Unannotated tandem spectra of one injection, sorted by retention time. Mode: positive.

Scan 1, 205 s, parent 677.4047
674.8854:100 675.3861:94 313.0938:71 675.8862:62 365.1359:51 337.1039:33 169.0506:32 151.0399:22 674.3528:21 338.1030:20 335.1834:19 133.0843:19 336.1851:18 666.3766:18 675.4528:17 326.1886:17 345.1754:17 221.1391:16 481.2692:16 105.0718:15 109.0708:15 528.2180:14 591.3661:14 665.4026:14 138.0616:14 285.1373:14 325.0944:14 343.1188:14

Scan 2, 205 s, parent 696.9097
694.4183:100 133.0860:66 694.9230:47 688.8898:42 437.2401:34 525.2886:33 685.8973:33 349.1887:31 591.2936:31 147.0858:30 265.0685:30 481.2938:30 113.0875:29 286.1702:29 194.1299:28 589.3663:28 261.1278:27 278.1707:27 453.0780:27 551.2462:27 686.9284:27 117.0692:26 231.1422:26 274.1400:26 383.1941:26 551.2976:26 631.8653:26 132.0920:25

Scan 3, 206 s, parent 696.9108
694.4246:100 694.9228:42 133.0861:33 688.3771:33 685.9072:31 569.3132:25 688.8893:22 287.1450:22 686.9180:21 133.0626:20 437.2437:20 280.1470:19 525.2911:16 551.3208:16 241.1317:15 89.0603:14 119.0695:14 191.0672:14 337.1043:14 537.1334:14 679.3784:14 686.4005:14 217.0884:13 331.1914:13 343.1909:13 537.0826:13 677.4365:13 687.4075:13

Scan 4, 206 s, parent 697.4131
694.4186:100 133.0863:52 694.9272:32 351.2149:27 393.2058:27 686.4108:27 695.8804:23 119.0847:22 481.2601:21 685.8955:21 349.1816:21 695.4747:21 257.2006:20 493.5096:20 209.1261:19 507.2827:18 528.6612:17 694.8615:17 492.2958:16 325.0887:15 658.1553:15 686.9217:15 111.0522:15 253.1577:15 297.1830:15 570.2607:15 640.3594:15 657.1560:15

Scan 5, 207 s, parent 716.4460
716.4355:100 181.0492:31 707.9248:31 133.0867:21 137.0597:21 349.1879:21 305.1582:19 525.2844:15 393.2118:15 555.5478:15 234.1503:14 99.9970:14 202.1246:14 332.6766:14 367.0494:14 493.2580:14 355.2338:13 253.1578:12 319.0396:12 328.1917:12 491.3171:12 621.6767:12 243.1225:12 343.1394:12 364.1831:12 657.0083:12 708.4095:12 709.8674:12

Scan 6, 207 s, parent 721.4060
718.9104:100 719.4140:56 181.0505:33 718.3782:23 481.2627:20 133.0831:19 349.1878:18 697.3584:17 718.3253:17 144.0811:16 716.0040:16 343.1505:14 374.9648:14 637.6306:14 234.1290:13 710.3986:13 243.1209:13 249.1595:13 273.1664:13 405.2342:13 678.6843:13 123.0793:12 131.0732:12 146.1047:12 181.0845:12 305.1626:12 365.1360:12 711.3781:12

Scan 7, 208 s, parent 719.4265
716.4364:100 716.9344:33 707.9259:30 343.1072:26 173.0959:23 199.0612:20 710.3959:19 181.0517:18 317.0931:17 349.1841:17 613.3506:17 702.9085:17 306.1645:16 657.3588:16 441.2814:15 717.4349:15 247.1427:15 436.7866:15 351.2038:14 131.0476:14 135.0792:14 149.0925:13 264.1598:13 711.9007:13 196.1295:12 294.1850:12 570.3323:12 109.0667:12

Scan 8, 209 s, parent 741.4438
738.4467:100 739.4467:63 305.1587:54 729.9499:39 739.2253:39 327.1519:36 481.2634:33 738.9531:33 431.1955:30 181.0507:29 236.1383:27 244.1484:27 131.0811:23 733.3072:23 137.0575:22 721.3665:22 151.0752:21 155.0896:21 196.1463:21 367.2479:21 540.1932:21 111.0796:20 141.0948:20 167.0936:20 177.1148:20 429.7518:20 653.0960:20 410.2527:19

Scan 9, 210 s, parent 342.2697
163.0742:100 105.0356:25 140.1423:22 164.0812:20 181.0497:20 327.1830:17 247.0991:11 248.0845:11 254.0129:10 340.2094:10 149.0988:10 166.0928:10 177.1185:10 156.0716:9 240.0619:9 249.1848:9 252.1310:9 340.1815:9 161.1341:8 163.1111:8 173.0829:8 300.0762:8 304.0499:8 157.1015:8 169.0835:8 170.0907:8 173.1274:8 281.1432:8

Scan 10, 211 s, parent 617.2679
129.0683:100 284.1718:92 123.0728:72 294.0419:65 145.0517:62 208.0695:62 576.6265:62 153.0990:60 205.0835:60 311.1874:60 209.1349:57 277.1537:57 451.2308:57 527.5559:57 548.2305:57 614.1651:57 111.0439:55 163.0679:55 204.1109:55 259.0566:55 262.1248:55 285.1240:55 291.1512:55 298.6898:55 375.1074:55 516.6082:55 608.8848:55 614.2459:55

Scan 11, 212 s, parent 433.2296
307.1694:100 131.0498:34 349.1814:28 308.1737:28 361.1809:27 187.1118:21 107.0497:19 362.1818:17 379.1906:15 173.0598:13 159.0792:11 213.1312:9 203.0719:9 189.1282:8 173.0945:8 205.0853:7 317.1128:7 158.0697:7 144.0565:7 255.1333:6 133.0491:6 401.1842:6 141.0710:6 415.2124:6 380.1915:5 145.0652:5 188.1156:5 350.1802:5

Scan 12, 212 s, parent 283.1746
107.0496:100 189.1266:16 147.0811:15 134.0673:13 133.0654:12 127.1107:12 241.2553:9 105.0707:8 121.0673:8 121.0257:8 264.1694:8 137.0620:7 173.0906:7 201.1845:7 205.1215:7 266.1832:7 110.0468:7 143.1091:7 167.1448:7 173.1273:7 246.1154:7 281.1763:7 111.1194:7 148.0892:7 161.0961:7 190.1247:7 209.1837:7 215.1957:7

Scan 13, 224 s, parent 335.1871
335.1827:100 291.1105:24 163.1110:21 243.2047:21 105.0718:21 151.0726:20 193.1119:20 209.1213:20 195.0118:19 257.0669:19 295.0382:19 111.0502:17 233.0747:17 253.9430:17 242.0991:16 312.0894:16 318.1987:16 333.2100:16 149.0584:15 333.1655:15

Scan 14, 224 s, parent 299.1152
299.1107:100 257.2481:52 237.0944:20 258.2502:13 297.1636:12 239.2319:12 265.1398:11 280.1359:11 129.0931:9 139.1485:9 209.0486:9 277.0909:9 187.1687:9 211.0670:9 155.1118:8 175.1527:8 225.1247:8 225.1456:8 258.0561:8 276.2641:8 251.9510:8 261.0733:8 264.2600:8 124.1315:8 143.0688:8 145.1236:8 162.0945:8 165.0724:8

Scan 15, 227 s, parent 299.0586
297.0547:100 158.9762:23 160.9715:18 200.9872:15 176.0378:11 255.0068:11 202.9820:9 257.2467:9 239.2365:8 211.0107:7 257.0065:7 109.0755:7 269.0811:6 184.9915:5 161.9771:4 174.9895:4 101.0575:4 225.1663:4 251.2162:4 110.0781:3 159.9825:3 178.0382:3 261.2221:3 124.0052:3 152.0688:3 163.0551:3 181.1228:3 212.0111:3

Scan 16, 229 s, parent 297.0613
257.2491:100 158.9786:85 200.9883:85 202.9830:60 207.0727:55 133.1039:53 176.0326:51 255.0132:51 108.0434:49 179.1403:49 97.0998:47 123.1213:47 150.0251:47 190.1259:47 235.0932:47 164.9851:45 212.1183:45 229.0129:45 261.1921:45 203.0330:43 257.0061:43 275.2550:43 123.0017:40 177.0443:40 200.0103:40 258.2458:40 292.1018:40 199.0136:36

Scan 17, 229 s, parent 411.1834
217.0831:100 218.0895:21 409.2037:13 251.1626:9 253.1484:9 186.0117:9 203.1265:9 368.1206:9 359.2525:8 154.9978:8 235.0914:8 119.0848:8 201.0435:8 211.0974:8 356.1317:8 143.0853:7 157.0865:7 177.1157:7 184.1104:7 265.1739:7 291.1240:7 409.2498:7 225.0470:7 374.2322:7 219.0906:5

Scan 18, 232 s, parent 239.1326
163.0756:100 105.0341:53 164.0811:22 106.0354:8 119.0892:5 108.0869:5 91.0534:5 142.1262:5 151.1489:5 92.0597:4 117.1295:4 123.0860:4 237.2271:4 213.0692:4 222.1278:4 97.1077:4 161.0104:4 176.9650:4 223.1483:4

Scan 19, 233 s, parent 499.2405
261.1099:100 262.1136:13 497.2461:11 145.0708:6 209.0343:6 205.0892:5 147.0459:5 155.0350:5 225.0113:5 264.1372:5 318.1668:5 469.2417:5 492.7639:5 497.1940:5 499.2455:5 139.0547:5 311.7278:4 429.2983:4 457.7921:4 462.3141:4 479.7043:4 127.1129:4 201.0633:4 218.0282:4 263.1179:4 269.1725:4 406.2556:4 465.2907:4

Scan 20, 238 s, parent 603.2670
365.1369:100 366.1420:29 261.1109:26 367.1420:18 187.1170:9 194.1134:8 599.3367:8 123.0463:7 246.0937:7 564.1580:7 440.0671:7 451.6618:7 185.0991:7 206.0898:7 207.0728:7 278.1841:7 285.0267:7 299.9315:7 349.2135:7 488.1672:7 346.1884:6 584.1848:6 278.0819:5

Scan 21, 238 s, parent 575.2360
337.1054:100 261.1079:38 338.1117:25 358.0829:18 340.0634:14 573.3125:11 437.1649:10 131.0886:9 180.0009:8 203.1039:8 534.1063:8 294.1647:8 560.2736:8 572.9469:8 144.9823:8 235.0945:8 163.0780:7 175.0764:7 198.1170:7 295.0793:7 533.3052:7 205.1234:7 279.1034:7 322.1618:7 337.1830:6 262.1098:5 197.0089:5

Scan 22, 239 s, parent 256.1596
163.0757:100 105.0341:25 164.0785:17 106.0359:6 239.1194:3 165.0848:3 184.0699:3 135.0792:2 249.0058:2 117.0025:2 135.0492:2

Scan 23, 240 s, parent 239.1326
163.0759:100 105.0344:45 164.0782:13 106.0372:5 165.0823:4 123.0448:3 233.0838:3 145.0622:2 231.0546:2 163.1110:2

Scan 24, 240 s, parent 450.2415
433.2070:100 434.2068:17 450.2357:12 155.0701:9 435.2129:6 113.0597:4 127.0765:4 112.0476:4 217.1054:4 389.1804:3 447.2954:3 245.1418:3 111.0816:3 111.0448:3 189.0555:3 393.2317:2 403.4393:2 130.0073:2 209.1204:2 140.0763:2 210.0760:2 215.0208:2 233.1991:2 261.1632:2 93.0696:2 223.1452:2 273.0811:2 317.1811:2

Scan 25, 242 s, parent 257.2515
163.0753:100 105.0359:22 164.0769:13 117.0915:12 182.1624:6 239.1244:6 106.0383:5 177.1660:5 219.2157:5 154.1302:5 136.0583:4 185.1612:4 215.0208:4 120.0870:4 181.0880:4 95.0827:4 103.0720:4 145.0684:4 162.8927:4 220.9559:4 130.0843:4 197.0101:4 220.2177:4

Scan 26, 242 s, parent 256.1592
163.0756:100 105.0346:16 117.0904:11 164.0794:8 239.1303:7 123.0424:4 103.0740:3 219.2119:2 215.0233:2

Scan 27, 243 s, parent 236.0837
163.0757:100 105.0338:20 117.0910:12 123.0453:2 236.0822:2

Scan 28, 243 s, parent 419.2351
401.2158:100 227.1279:56 231.1214:34 245.1389:34 213.1111:28 383.2042:22 402.2205:20 419.2407:11 157.0866:10 403.2231:10 228.1315:9 229.1337:8 232.1224:8 365.1972:7 167.0705:7 261.1097:7 207.1015:7 384.2104:6 125.0946:6 203.1011:6 120.0654:6 191.0977:6 168.0780:5 219.1688:5 309.1743:5 139.0805:5 191.0763:5 195.0647:5

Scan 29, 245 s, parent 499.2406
261.1104:100 262.1122:16 259.0957:11 260.1011:7 497.1996:6 249.1024:4 402.2904:4 275.7920:4 258.1488:4 461.3384:4 367.7396:4 154.0737:3 170.0673:3 209.0804:3 131.0659:3 148.0482:3 205.0751:3 470.3021:3 497.2336:3 215.1434:3 221.0684:3 316.2761:3 359.2906:3 439.2836:3 496.2790:3

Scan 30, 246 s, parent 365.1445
363.1849:100 363.1371:82 278.0549:74 363.2118:74 206.1070:63 221.1512:63 201.1207:61 226.0385:61 267.1508:58 284.0643:58 140.1117:55 209.1235:55 303.2115:55 318.1315:55 109.9406:53 131.0135:53 245.0532:53 299.1024:53 330.1976:53 284.1581:50 323.0821:50 335.0964:50 333.1630:47 259.1316:42

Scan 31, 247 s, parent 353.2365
351.2122:100 335.2155:51 128.0562:38 137.0598:38 187.1470:35 219.0718:35 321.2170:35 240.9284:33 311.0544:33 95.0867:32 123.0442:32 161.0963:32 164.0851:32 171.0748:32 203.1097:32 208.1386:32 209.1695:32 229.1398:32 335.2421:32 351.1700:32 160.9928:30 261.1442:30 308.0323:30 319.2014:30 334.2200:30

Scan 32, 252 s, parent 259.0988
109.1042:100 257.2422:100 183.1111:69 191.0675:67 239.0937:67 136.1234:64 164.0749:62 256.7229:62 89.0592:59 96.0936:56 145.1236:54 219.1159:54 226.1013:51 143.9978:49 177.0577:49 191.1753:49 195.1758:49 254.3077:49

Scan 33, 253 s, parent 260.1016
260.0982:100 175.1502:17 145.0302:15 144.0002:15 227.0559:15 157.0991:13 171.0748:13 191.1499:13 226.8403:13 187.1025:9

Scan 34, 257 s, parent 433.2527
227.1275:100 415.2314:96 245.1385:86 397.2240:41 416.2396:32 228.1328:23 246.1446:15 171.0998:12 125.0978:11 189.1121:11 107.0855:11 433.2528:11 247.1458:8 398.2271:8 399.2229:6 173.0750:6 431.2383:6 431.2214:5 115.0538:5 143.1068:5 190.1122:5 265.1366:5 153.0849:5 180.1423:5 111.0796:4 141.0900:4 179.0312:4 372.0563:4

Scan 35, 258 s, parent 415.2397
227.1300:100 171.1019:56 189.1136:53 125.0977:36 413.2014:26 272.1784:24 383.2409:23 228.1415:22 397.2171:22 97.1018:20 244.2072:20 223.1334:19 230.0041:19 312.2966:19 338.1967:19 107.0887:18 299.1469:18 353.0543:18 362.2394:18 123.0838:17 133.1016:17 239.1199:17 135.0815:16 242.0558:16 343.2150:16 186.0741:15 197.0856:15 223.1720:15

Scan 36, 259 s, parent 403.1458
327.0821:100 401.1874:97 278.1267:88 401.2233:88 301.0687:85 373.0861:75 260.1163:71 259.0621:66 228.0725:63 267.0673:61 343.0850:59 242.0620:56 329.0638:56 385.2155:54 271.0547:49 328.0961:47 161.0911:44 283.0610:44 149.1046:42 193.1616:42 132.1012:41 229.0433:41 245.1339:41 109.0314:39 369.2926:39 243.1272:37 256.0351:37 273.1042:37

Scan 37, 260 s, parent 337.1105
337.1059:100 335.2227:13 107.0874:11 335.1786:10 290.0634:8 107.0456:7 125.0858:7 105.0352:7 257.1721:6 121.0346:6 105.0678:6 112.9882:6 181.9935:6 201.1620:6 268.1591:6 269.1203:6 290.1886:6 301.1758:6 331.2279:6 99.0787:5 311.1925:5

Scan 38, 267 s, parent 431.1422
377.2675:100 429.2581:94 287.0539:72 401.0921:71 416.1000:71 329.0658:66 357.0577:60 341.0630:51 343.0402:51 375.2152:51 395.2808:49 162.0261:48 340.0583:45 271.0238:43 399.2348:42 129.0547:40 135.0468:37 232.8805:37 233.0777:37 239.1693:37 257.0764:37 412.2312:37 105.0331:35 152.1179:35 229.0764:35 355.1457:35 205.0692:34 272.0690:34

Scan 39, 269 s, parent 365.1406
365.1360:100 289.1482:6 121.0607:5 160.9926:5 243.1044:5 151.1117:5 164.0874:5 131.0862:5 253.1009:5 328.2457:5 349.1390:5 363.1577:5 324.0735:5 330.1792:5 363.2116:5 125.0324:4 169.0420:4 187.1468:4 221.1184:4 241.1904:4 203.1463:4 217.1131:4 299.1537:4 345.8665:4 273.1927:3 363.2542:3

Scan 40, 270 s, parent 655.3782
339.1774:100 341.1556:41 340.1779:28 338.1088:18 365.1407:12 409.2703:11 609.6696:10 221.1568:10 348.1848:9 547.3274:9 217.0955:9 358.1754:9 420.9031:9 143.1019:8 233.0715:8 247.1425:8 323.1614:8 115.0558:8 205.1061:8 233.1383:8 107.0887:7 111.1172:7 125.0635:7 135.0837:7 321.1738:7 329.2080:7 585.2803:7 640.3996:7

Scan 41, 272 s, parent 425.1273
410.0945:100 423.2912:49 423.2328:40 228.0965:34 193.0760:29 374.1723:29 215.0704:28 132.9549:26 233.1142:26 384.2186:26 105.0311:25 151.1167:25 395.0704:25 423.0993:25 174.0310:24 182.0847:24 194.0137:24 271.1953:24 323.2296:24 365.1476:24 386.1578:24 100.0746:22 176.0511:22 231.1151:22 263.1945:22 277.1074:22 388.1607:22 411.1033:22

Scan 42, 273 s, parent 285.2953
240.2341:100 117.0907:19 106.0877:17 104.0634:14 241.2340:13 267.1961:13 194.0994:13 211.1869:12 97.9972:11 253.2876:11 264.0660:11 177.1633:11 254.9133:11 131.0020:10 140.1187:10 141.9603:10 229.2148:10 266.2578:10 120.1023:10 141.0663:10 142.0053:10 125.1369:9 149.1313:9 207.1393:9 237.1076:9 240.0648:9 249.1846:9 171.1032:9

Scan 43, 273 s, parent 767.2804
365.1382:100 365.2783:37 425.1250:25 366.1385:20 366.2826:19 395.0694:18 434.2846:18 426.1263:15 367.1497:12 275.1614:12 645.5319:11 646.0743:11 169.0911:11 361.2185:11 240.2323:10 363.2087:10 365.1905:10 534.2806:10 537.2835:10 286.1790:9 321.1917:8 379.7577:8 438.2670:8 367.2801:8 107.0867:8 125.0591:8 308.2777:8 388.2193:8

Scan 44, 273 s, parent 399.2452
357.0589:100 284.0655:83 299.0492:69 286.0485:67 300.0673:58 308.0412:53 212.0748:51 281.0797:51 287.0528:51 315.0474:50 241.0516:47 313.0698:47 302.0781:46 329.0673:46 326.0778:44 373.0868:43 259.0573:40 179.0817:39 189.1091:39 296.0646:39 327.0876:39 190.1122:36 225.0739:36 281.2030:36 283.0687:36 281.0439:33 295.0552:33 233.0898:32

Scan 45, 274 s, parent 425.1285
240.2346:100 423.2895:49 381.2481:37 410.0983:29 303.1801:26 97.9932:25 201.1281:25 247.1230:25 252.9207:25 365.2757:25 265.3146:24 301.1446:24 324.1917:24 354.1609:24 159.0787:23 223.0948:22 269.1920:22 341.1611:22 183.1378:21 189.1184:21 341.2051:21 409.2217:21 416.2177:21 252.1814:20 323.2581:20 374.1030:20 101.0575:19 138.0554:19

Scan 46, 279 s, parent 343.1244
163.0768:100 240.2327:55 105.0345:31 153.0162:29 241.2340:28 285.0728:27 282.0921:17 327.0800:17 299.0915:14 328.0946:14 253.0865:14 181.0093:13 226.2208:13 254.0603:13 125.0269:12 128.0652:12 218.1017:12 227.0739:12 243.0660:12 256.0707:11 241.0532:11 266.0553:11 164.0811:10 191.0372:10 257.0746:10 323.2297:10 93.0601:10 270.0577:10

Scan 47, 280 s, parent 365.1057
365.1003:100 350.0750:9 105.0678:7 363.2128:6 363.2483:6 349.0613:6 237.1537:5 351.0841:5 226.9601:5 233.1963:4 294.9359:4 133.1017:4 185.1316:4 243.0895:4 348.2075:4 146.0832:4 327.9183:4 165.0236:4 179.0819:4 201.9072:4 202.1022:4 305.1915:4 327.1915:4 335.0479:4 363.3644:4 363.1668:3

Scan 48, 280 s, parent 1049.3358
365.1024:100 707.2086:41 366.1042:31 708.2153:18 350.0781:17 335.0555:10 709.2094:9 1047.4951:8 431.2534:8 103.0540:8 195.0814:8 351.0793:8 257.1563:7 1019.4546:7 119.0892:7 203.1550:7 542.9971:7 651.3342:7 133.1063:6 187.1062:6 387.2057:6 219.1423:6 390.1415:6 452.9558:6 532.5775:6 1026.5640:6 365.1943:5 367.1187:5

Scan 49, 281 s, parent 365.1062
163.0755:100 106.0421:89 149.0610:82 350.0782:82 243.1033:79 269.1171:79 167.0653:75 349.2231:75 211.1466:71 249.1691:71 251.2037:71 262.2118:71 333.2029:71 333.6639:71 109.1041:68 195.1396:68 265.0978:68 347.2250:68 363.2075:57

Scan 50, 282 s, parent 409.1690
409.1647:100 217.1631:11 332.9669:11 375.2037:11 160.1211:9 145.0996:9 245.1309:9 318.1633:9 338.0835:9 134.0944:8 221.1570:8 372.7469:8 385.1583:8 101.0396:8 343.2428:8 361.0637:8 407.2370:7 393.2280:5

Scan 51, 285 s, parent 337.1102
335.2211:100 335.1834:61 177.0929:49 185.0341:49 276.1582:49 135.0768:47 151.1044:47 163.0729:45 105.0416:43 109.1047:43 234.9450:43 255.2467:43 117.0692:41 274.9042:41 297.1488:41 332.2126:41 115.0750:39 167.1063:39 171.0330:39 197.1358:39 209.1923:39 239.1658:39 125.1324:37 243.0714:37

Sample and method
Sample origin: Homo sapiens
Mass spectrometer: maXis
Material: skin swab
Data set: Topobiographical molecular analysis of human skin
